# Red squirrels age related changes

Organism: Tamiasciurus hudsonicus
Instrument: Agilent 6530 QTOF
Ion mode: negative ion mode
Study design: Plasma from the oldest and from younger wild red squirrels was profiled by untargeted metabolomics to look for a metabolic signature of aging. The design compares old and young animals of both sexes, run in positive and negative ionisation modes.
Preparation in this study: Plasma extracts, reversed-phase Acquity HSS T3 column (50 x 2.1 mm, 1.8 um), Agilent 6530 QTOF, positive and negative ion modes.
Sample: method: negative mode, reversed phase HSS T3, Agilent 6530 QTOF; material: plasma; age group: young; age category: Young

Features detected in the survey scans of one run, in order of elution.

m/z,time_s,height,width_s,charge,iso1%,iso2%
283.069,141,2.6e3,5,-,-,-
183.027,142,7.0e3,14,-,-,-
222.044,143,3.8e3,12,-,-,-
174.956,145,3.2e3,36,-,-,-
277.086,146,3.3e3,3,-,-,-
207.051,146,2.3e3,13,-,-,-
129.019,146,5.0e3,9,-,-,-
313.056,147,2.1e3,10,-,-,-
185.043,148,2.2e3,5,-,-,-
216.982,148,6.4e3,11,1,11,-
286.057,148,2.0e3,6,-,-,-
197.022,148,1.9e3,7,-,-,-
275.055,149,7.0e3,3,-,-,-
215.034,149,6.6e3,3,-,-,-
293.055,149,4.8e3,3,-,-,-
289.944,149,4.2e3,3,-,-,-
175.059,149,3.2e3,4,-,-,-
217.026,149,3.1e3,2,-,-,-
300.047,149,2.5e3,5,-,-,-
188.092,149,2.4e3,4,-,-,-
291.941,149,2.0e3,3,-,-,-
215.099,149,1.8e3,2,-,-,-
222.030,150,7.8e3,8,1,15,42
171.066,150,4.2e3,6,1,15,-
683.268,150,3.6e3,2,1,36,-
564.194,150,3.3e3,3,1,37,-
344.134,150,2.6e3,5,1,19,-
445.120,150,1.7e3,5,-,-,-
260.060,150,3.8e3,8,-,-,-
200.048,150,2.8e3,8,-,-,-
237.065,150,2.2e3,11,-,-,-
284.018,151,3.3e3,5,-,-,-
419.119,151,3.2e3,7,1,26,-
309.108,151,1.8e3,6,-,-,-
538.193,151,1.7e3,6,1,34,-
301.057,151,4.0e3,5,-,-,-
413.104,151,2.3e3,8,1,27,-
365.019,152,8.2e3,50,-,-,-
524.090,153,5.2e3,7,1,29,-
248.945,153,2.8e3,12,-,-,-
329.149,154,2.2e3,7,-,-,-
392.013,154,1.9e3,7,-,-,-
398.031,154,1.9e3,6,-,-,-
268.942,154,6.2e3,6,1,11,-
147.046,154,3.6e3,7,-,-,-
403.960,154,1.7e3,6,-,-,-
246.945,155,6.0e3,13,-,-,-
59.015,155,1.8e3,5,-,-,-
422.944,156,3.0e3,9,-,-,-
416.932,156,2.8e3,7,1,14,-
612.936,156,2.5e3,6,1,26,36
308.936,156,2.4e3,10,-,-,-
402.959,157,1.1e4,7,-,-,-
141.017,157,1.7e3,4,-,-,-
256.973,158,8.0e3,15,-,-,-
356.043,158,1.7e3,4,-,-,-
145.061,158,2.4e3,4,-,-,-
195.811,159,1.1e4,7,-,-,-
129.019,159,4.3e3,4,-,-,-
199.804,159,6.1e3,7,-,-,-
206.996,160,2.8e3,10,-,-,-
131.035,161,1.1e4,4,-,-,-
343.063,161,2.1e3,4,1,26,-
278.955,162,1.9e3,12,-,-,-
216.982,162,3.5e3,13,-,-,-
259.816,163,2.0e3,9,-,-,-
274.003,163,1.7e3,11,-,-,-
207.836,166,1.9e3,21,-,-,-
174.956,167,4.1e3,26,-,-,-
179.050,168,3.7e3,19,-,-,-
313.056,168,2.8e3,5,1,22,-
171.066,170,6.3e3,4,1,11,-
241.081,170,2.7e3,5,-,-,-
168.030,170,2.2e3,4,-,-,-
287.088,170,6.3e3,7,1,14,-
277.059,170,3.9e3,5,-,-,-
225.070,172,1.9e3,3,-,-,-
309.108,173,2.7e3,5,-,-,-
309.111,173,3.3e3,4,-,-,-
87.045,173,1.7e3,5,-,-,-
131.035,174,4.8e3,5,-,-,-
301.056,174,6.0e3,4,-,-,-
175.014,178,2.8e3,13,-,-,-
73.030,179,3.1e3,9,-,-,-
162.839,180,9.3e3,49,-,-,-
185.043,180,6.2e3,11,-,-,-
145.051,180,4.4e3,20,1,8,-
483.076,180,4.2e3,7,1,22,8
246.999,180,3.0e3,9,-,-,-
279.109,181,3.5e3,4,1,16,-
160.842,181,9.9e3,51,-,-,-
220.065,181,2.0e3,5,-,-,-
59.015,181,1.8e3,10,-,-,-
157.066,182,1.7e3,5,-,-,-
224.054,183,1.9e3,5,-,-,-
130.087,183,3.9e3,8,-,-,-
208.061,183,2.0e3,5,-,-,-
164.836,184,3.2e3,46,-,-,-
216.982,185,2.6e3,7,-,-,-
314.095,185,1.9e3,13,-,-,-
